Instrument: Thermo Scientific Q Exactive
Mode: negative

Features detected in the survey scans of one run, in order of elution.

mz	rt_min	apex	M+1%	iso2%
151.061	1.15	2.0e5	-	-
116.112	1.16	7.6e4	-	-
112.090	1.16	7.3e4	-	-
95.011	1.16	5.6e4	-	-
115.110	1.16	3.7e4	-	-
130.134	1.19	1.9e5	-	-
116.035	1.22	1.0e5	-	-
210.932	1.24	4.2e4	-	-
114.936	1.26	8.6e4	-	-
116.035	1.28	8.7e4	-	-
195.906	1.29	4.9e4	-	-
114.936	1.32	8.6e4	-	-
120.988	1.33	4.2e4	-	-
130.041	1.34	1.3e5	-	-
130.135	1.36	1.4e5	-	-
116.035	1.37	8.1e4	-	-
136.016	1.39	6.6e4	-	-
118.005	1.41	4.2e4	-	-
136.017	1.44	7.8e4	-	-
112.015	1.45	4.1e4	-	-
130.040	1.51	1.0e5	-	-
145.051	1.51	5.6e4	-	-
88.998	1.61	4.6e4	-	-
145.051	1.69	5.0e4	-	-
118.918	1.69	4.9e4	-	-
120.987	1.73	4.1e4	-	-
88.998	1.73	3.6e4	-	-
116.035	1.75	5.7e4	-	-
130.040	1.76	7.9e4	-	-
116.035	1.84	5.2e4	-	-
94.951	1.86	4.5e4	-	-
489.278	1.88	1.9e5	28	-
433.141	1.88	8.4e4	22	-
100.946	1.90	5.4e4	-	-
145.051	1.90	4.2e4	-	-
235.954	1.91	2.7e5	-	-
116.035	1.91	4.5e4	-	-
473.283	1.93	1.4e5	28	-
94.951	1.93	5.1e4	-	-
98.956	1.93	4.2e4	-	-
218.979	1.97	7.7e4	-	-
187.007	1.97	4.3e4	-	-
172.991	1.98	1.7e5	-	-
158.987	1.98	5.4e4	-	-
315.137	2.01	3.2e5	15	-
95.010	2.02	5.2e4	-	-
283.111	2.03	6.4e4	-	-
119.976	2.06	4.4e4	-	-
243.992	2.10	5.3e4	-	-
94.951	2.13	4.0e4	-	-
126.953	2.17	1.3e5	-	-
248.080	2.18	1.2e5	24	-
239.129	2.18	4.0e4	-	-
272.884	2.22	4.7e4	-	-
130.041	2.22	4.3e4	-	-
82.954	2.23	9.5e4	-	-
160.914	2.23	4.7e4	-	-
367.358	2.23	4.5e4	-	-
246.008	2.25	3.3e5	-	-
327.233	2.27	1.3e5	23	-
339.327	2.27	4.5e4	-	-
116.035	2.28	4.5e4	-	-
311.296	2.29	3.1e5	20	-
304.237	2.29	6.1e4	-	-
343.899	2.29	4.1e4	-	-
200.986	2.30	5.5e4	-	-
112.972	2.31	3.9e4	-	-
309.280	2.31	3.9e4	-	-
303.233	2.32	2.7e5	-	-
150.056	2.32	8.2e4	-	-
136.892	2.32	6.6e4	-	-
168.067	2.32	6.4e4	-	-
379.252	2.32	5.7e4	-	-
297.280	2.32	5.3e4	-	-
567.536	2.32	4.8e4	-	-
95.952	2.32	3.9e4	-	-
417.905	2.32	3.8e4	-	-
343.286	2.33	2.0e5	20	-
143.991	2.33	9.8e4	-	-
451.152	2.33	6.7e4	-	-
269.140	2.33	6.2e4	-	-
284.114	2.33	5.6e4	-	-
329.270	2.33	4.8e4	-	-
269.249	2.34	2.7e5	20	-
339.928	2.34	1.1e5	-	-
124.984	2.34	5.1e4	-	-
539.505	2.35	6.8e4	39	-
447.135	2.36	1.9e5	28	-
182.046	2.36	1.4e5	-	-
915.599	2.36	1.1e5	69	26
177.997	2.36	1.0e5	-	-
773.589	2.36	6.9e4	67	-
351.221	2.36	6.6e4	-	-
975.620	2.36	5.1e4	68	-
511.473	2.36	4.8e4	-	-
221.987	2.36	4.7e4	-	-
107.050	2.36	4.5e4	-	-
301.239	2.36	3.7e4	-	-
315.254	2.37	2.6e5	19	-
357.938	2.37	6.3e4	-	-
271.228	2.37	4.9e4	-	-
138.056	2.37	4.6e4	-	-
302.221	2.37	3.9e4	-	-
241.218	2.38	3.6e5	16	-
529.463	2.38	1.6e5	35	-
697.319	2.38	8.9e4	-	-
254.031	2.38	6.2e4	-	-
679.318	2.38	5.1e4	42	-
823.740	2.38	4.2e4	-	-
91.030	2.38	4.0e4	-	-
239.202	2.38	4.0e4	-	-
613.506	2.38	3.9e4	-	-
629.528	2.39	9.6e4	-	-
214.109	2.39	6.6e4	-	-
697.293	2.39	6.3e4	-	-
163.040	2.39	6.1e4	-	-
600.493	2.39	5.1e4	-	-
301.218	2.40	1.9e5	-	-
277.181	2.40	5.8e4	-	-
251.014	2.41	1.3e5	-	-
297.244	2.42	3.3e5	20	-
154.015	2.42	2.4e5	8	-
599.490	2.42	1.5e5	-	-
149.024	2.42	8.3e4	-	-
313.239	2.42	5.0e4	-	-
729.589	2.42	4.2e4	50	-
241.057	2.42	3.8e4	-	-
234.158	2.43	4.7e4	-	-
655.422	2.44	2.5e5	43	-
293.176	2.44	2.3e5	15	-
701.558	2.44	8.3e4	48	-
585.329	2.44	7.8e4	48	-
683.584	2.44	7.7e4	46	-
253.124	2.45	6.5e4	-	-
200.174	2.46	6.4e4	-	-
295.228	2.46	4.4e4	-	-
134.895	2.47	2.1e5	-	-
343.171	2.47	1.1e5	25	-
269.212	2.49	3.3e5	23	-
105.989	2.49	3.0e5	-	-
242.176	2.49	8.1e4	-	-
101.981	2.49	5.1e4	-	-
200.035	2.49	4.5e4	-	-
136.017	2.49	3.9e4	-	-
188.952	2.50	2.5e5	-	-
164.035	2.50	1.7e5	-	-
190.949	2.50	1.2e5	-	-
396.349	2.50	1.0e5	-	-
221.082	2.50	1.0e5	-	-
265.181	2.50	7.2e4	-	-
502.419	2.50	7.0e4	-	-
120.045	2.50	5.6e4	-	-
87.003	2.50	3.7e4	-	-
443.248	2.51	2.8e5	-	-
367.213	2.51	2.6e5	26	-
113.024	2.51	2.6e5	-	-
299.259	2.51	1.9e5	-	-
149.009	2.51	1.9e5	-	-
401.088	2.51	1.8e5	-	-
132.045	2.51	9.6e4	-	-
305.024	2.51	9.5e4	-	-
166.040	2.51	8.1e4	-	-
200.093	2.51	7.8e4	-	-
210.932	2.51	7.7e4	-	-
118.918	2.51	7.6e4	-	-
698.287	2.51	7.6e4	-	-
255.197	2.51	7.5e4	-	-
133.992	2.51	6.9e4	-	-
390.240	2.51	6.4e4	-	-
95.010	2.51	5.2e4	-	-
196.025	2.51	5.1e4	-	-
248.093	2.51	5.0e4	-	-
118.005	2.51	4.8e4	-	-
402.020	2.51	4.4e4	-	-
121.072	2.51	3.9e4	-	-
431.337	2.52	2.6e5	35	-
314.078	2.52	1.9e5	-	-
395.244	2.52	1.4e5	-	-
297.047	2.52	1.4e5	-	-
91.022	2.52	1.4e5	-	-
215.119	2.52	9.5e4	-	-
421.245	2.52	8.3e4	-	-
275.046	2.52	7.6e4	-	-
173.118	2.52	7.3e4	-	-
422.303	2.52	6.8e4	-	-
339.327	2.52	6.7e4	-	-
151.948	2.52	6.4e4	-	-
515.432	2.52	6.0e4	-	-
182.989	2.52	5.7e4	-	-
194.046	2.52	5.7e4	-	-
524.270	2.52	5.6e4	-	-
420.250	2.53	4.2e5	-	-
467.244	2.53	3.7e5	-	-
361.188	2.53	3.6e5	-	-
311.296	2.53	3.6e5	27	-
473.384	2.53	3.4e5	34	-
390.052	2.53	2.5e5	-	-
436.246	2.53	2.2e5	-	-
96.960	2.53	1.6e5	-	-
267.091	2.53	1.4e5	-	-
373.045	2.53	1.1e5	-	-
479.338	2.53	9.9e4	-	-
374.477	2.53	9.4e4	-	-
465.258	2.53	8.6e4	-	-
487.364	2.53	8.3e4	-	-
529.447	2.53	7.6e4	-	-
104.458	2.53	5.9e4	-	-
301.166	2.54	4.0e5	10	-
457.226	2.54	2.6e5	-	-
257.239	2.54	2.6e5	-	-
715.610	2.54	2.5e5	28	-
395.283	2.54	2.1e5	-	-
792.575	2.54	2.0e5	45	-
501.416	2.54	2.0e5	-	-
179.035	2.54	1.9e5	-	-
211.134	2.54	1.7e5	-	-
241.057	2.54	1.6e5	-	-
127.003	2.54	1.0e5	-	-
448.328	2.54	8.7e4	-	-
498.274	2.55	2.3e5	-	-
539.252	2.55	1.7e5	-	-
254.882	2.55	1.5e5	-	-
252.884	2.55	1.3e5	-	-
100.986	2.55	5.8e4	-	-
119.976	2.55	5.2e4	-	-
438.243	2.56	3.3e5	-	-
240.059	2.56	2.0e5	-	-
182.825	2.56	1.8e5	-	-
140.919	2.56	1.8e5	-	-
293.179	2.56	1.6e5	-	-
421.309	2.56	1.5e5	-	-
180.827	2.56	1.5e5	-	-
613.542	2.56	1.4e5	-	-
225.025	2.56	6.5e4	-	-
436.273	2.57	2.9e5	-	-
389.209	2.57	2.4e5	-	-
415.307	2.57	1.5e5	-	-
468.247	2.57	7.8e4	-	-
375.043	2.57	6.1e4	-	-
237.150	2.57	4.3e4	-	-
694.568	2.58	4.0e5	-	-
747.600	2.58	2.1e5	-	-
400.306	2.58	1.9e5	-	-
224.028	2.58	1.8e5	-	-
184.823	2.58	1.7e5	-	-
722.599	2.58	1.6e5	-	-
669.164	2.58	1.5e5	-	-
253.145	2.58	1.2e5	-	-
250.003	2.58	5.0e4	-	-
687.579	2.59	3.3e5	46	-
163.896	2.59	3.3e5	-	-
402.295	2.59	1.4e5	-	-
791.552	2.59	1.3e5	-	-
94.083	2.59	6.4e4	-	-
751.515	2.59	5.4e4	-	-
140.986	2.59	5.4e4	-	-
311.223	2.59	4.6e4	-	-
256.106	2.59	4.2e4	-	-
77.934	2.59	4.0e4	-	-
666.537	2.60	4.0e5	-	-
165.894	2.60	3.7e5	-	-
100.737	2.60	3.1e5	-	-
373.261	2.60	2.9e5	-	-
372.275	2.60	2.7e5	-	-
659.547	2.60	2.2e5	29	-
271.228	2.60	1.8e5	-	-
100.869	2.60	6.8e4	-	-
144.975	2.60	4.9e4	-	-
285.271	2.61	4.1e5	-	-
269.249	2.61	2.0e5	-	-
361.065	2.61	1.7e5	-	-
97.450	2.61	1.4e5	-	-
453.204	2.61	1.3e5	-	-
326.188	2.61	1.3e5	-	-
100.856	2.61	5.6e4	-	-
283.192	2.61	5.2e4	-	-
297.244	2.62	4.0e5	11	-
214.109	2.62	2.3e5	-	-
309.174	2.62	1.1e5	-	-
132.923	2.62	5.0e4	-	-
112.971	2.62	4.7e4	-	-
470.243	2.63	2.7e5	-	-
377.281	2.63	2.0e5	-	-
150.002	2.63	1.8e5	-	-
487.400	2.63	1.1e5	-	-
393.269	2.64	2.8e5	-	-
511.220	2.64	2.2e5	-	-
255.365	2.64	2.1e5	-	-
371.281	2.64	1.5e5	-	-
80.940	2.64	1.5e5	-	-
367.253	2.64	1.5e5	-	-
496.239	2.64	1.3e5	-	-
430.197	2.64	1.2e5	-	-
283.418	2.64	1.2e5	-	-
333.092	2.64	1.1e5	-	-
119.947	2.64	1.0e5	-	-
119.035	2.64	1.0e5	-	-
117.056	2.64	1.0e5	-	-
407.257	2.64	1.0e5	-	-
459.333	2.64	9.1e4	-	-
138.056	2.64	8.9e4	-	-
585.511	2.64	8.9e4	-	-
390.207	2.64	8.2e4	-	-
110.958	2.64	4.2e4	-	-
266.075	2.64	3.7e4	-	-
347.244	2.64	1.7e5	-	-
74.024	2.64	1.1e5	-	-
192.049	2.64	9.4e4	-	-
493.123	2.64	8.2e4	-	-
172.142	2.64	7.5e4	-	-
158.912	2.64	4.6e4	-	-
413.197	2.65	3.0e5	25	-
333.229	2.65	2.0e5	-	-
461.348	2.65	1.7e5	-	-
279.124	2.65	1.5e5	-	-
449.173	2.65	1.2e5	-	-
443.223	2.65	1.2e5	-	-
149.061	2.65	1.1e5	-	-
763.521	2.65	8.9e4	-	-
361.041	2.65	8.9e4	-	-
510.224	2.65	7.6e4	-	-
165.078	2.65	7.1e4	-	-
114.056	2.65	7.0e4	-	-
655.553	2.65	6.7e4	-	-
159.103	2.65	6.7e4	-	-
421.227	2.66	2.4e5	-	-
403.270	2.66	1.6e5	-	-
489.171	2.66	1.3e5	-	-
487.174	2.66	1.2e5	-	-
181.009	2.66	1.1e5	-	-
227.104	2.66	1.1e5	-	-
199.098	2.66	7.6e4	-	-
113.061	2.66	7.1e4	-	-
92.051	2.66	7.1e4	-	-
127.076	2.66	6.9e4	-	-
110.025	2.66	6.9e4	-	-
130.040	2.66	5.8e4	-	-
126.056	2.66	5.7e4	-	-
202.051	2.67	4.2e5	13	-
106.041	2.67	3.6e5	-	-
82.030	2.67	1.3e5	-	-
132.082	2.67	1.2e5	-	-
114.936	2.67	1.2e5	-	-
145.087	2.67	1.1e5	-	-
100.934	2.67	9.9e4	-	-
132.045	2.67	9.9e4	-	-
122.022	2.67	8.8e4	-	-
266.078	2.67	8.0e4	-	-
185.118	2.67	7.8e4	-	-
232.979	2.67	7.6e4	-	-
453.222	2.67	7.3e4	-	-
196.025	2.67	7.0e4	-	-
199.134	2.67	6.6e4	-	-
524.270	2.67	6.0e4	-	-
163.076	2.68	3.6e5	-	-
445.200	2.68	2.3e5	-	-
390.052	2.68	2.3e5	-	-
98.025	2.68	1.4e5	-	-
373.296	2.68	1.4e5	-	-
213.015	2.68	1.3e5	-	-
228.205	2.68	9.4e4	-	-
156.103	2.68	8.1e4	-	-
80.894	2.68	7.9e4	-	-
215.015	2.68	6.9e4	-	-
84.009	2.68	6.6e4	-	-
239.129	2.68	6.6e4	-	-
116.921	2.68	6.4e4	-	-
78.897	2.68	6.3e4	-	-
467.102	2.68	5.5e4	-	-
353.200	2.68	5.3e4	-	-
465.105	2.68	5.1e4	-	-
181.992	2.68	4.8e4	-	-
282.252	2.68	4.7e4	-	-
123.056	2.68	4.5e4	-	-
141.011	2.68	4.5e4	-	-
130.944	2.69	2.1e5	-	-
309.101	2.69	1.2e5	-	-
213.150	2.69	1.0e5	-	-
144.111	2.69	9.8e4	-	-
200.093	2.69	9.3e4	-	-
183.005	2.69	7.7e4	-	-
340.203	2.69	7.2e4	-	-
160.040	2.69	6.8e4	-	-
125.036	2.69	6.6e4	-	-
422.230	2.69	5.7e4	-	-
176.072	2.69	4.9e4	-	-
173.118	2.69	4.5e4	-	-
182.989	2.69	4.3e4	-	-
396.348	2.69	4.1e4	-	-
139.015	2.69	3.6e4	-	-
114.936	2.70	1.9e5	-	-
208.935	2.70	1.6e5	-	-
131.071	2.70	1.4e5	-	-
166.014	2.70	1.0e5	-	-
74.024	2.70	9.0e4	-	-
116.934	2.70	8.6e4	-	-
165.056	2.70	6.9e4	-	-
155.108	2.70	6.4e4	-	-
685.544	2.70	6.4e4	-	-
130.060	2.70	5.9e4	-	-
